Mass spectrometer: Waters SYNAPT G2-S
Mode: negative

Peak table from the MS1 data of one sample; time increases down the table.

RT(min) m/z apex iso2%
10.88 151.013 1.9e2 -
10.88 726.714 1.9e2 -
10.88 630.795 1.8e2 -
10.88 700.723 1.4e2 -
10.94 178.051 1.6e3 -
10.94 762.767 4.5e2 -
10.94 460.866 3.7e2 -
10.94 187.097 3.5e2 -
10.94 696.779 3.0e2 -
10.94 132.901 2.5e2 -
10.94 826.804 2.1e2 -
10.94 805.747 2.0e2 -
10.94 266.147 1.6e2 -
11.08 740.850 2.9e2 -
11.08 491.357 2.0e2 -
11.08 282.904 1.7e2 -
11.13 653.798 3.0e2 -
11.13 721.784 2.0e2 -
11.21 584.807 5.3e2 -
11.21 500.832 4.8e2 -
11.21 407.186 4.2e2 -
11.21 402.909 3.3e2 -
11.21 780.733 3.1e2 -
11.21 825.803 2.5e2 -
11.21 808.739 2.4e2 -
11.21 183.013 1.9e2 -
11.21 257.047 1.7e2 -
11.21 464.809 1.3e2 -
11.27 726.728 2.3e2 -
11.27 618.753 1.7e2 -
11.27 812.683 1.6e2 -
11.35 298.156 5.4e2 -
11.35 244.975 4.0e2 -
11.35 324.890 3.8e2 -
11.35 752.731 3.7e2 -
11.35 333.925 3.7e2 -
11.35 832.745 3.0e2 -
11.35 600.776 2.6e2 -
11.35 382.234 2.3e2 -
11.35 365.139 2.2e2 -
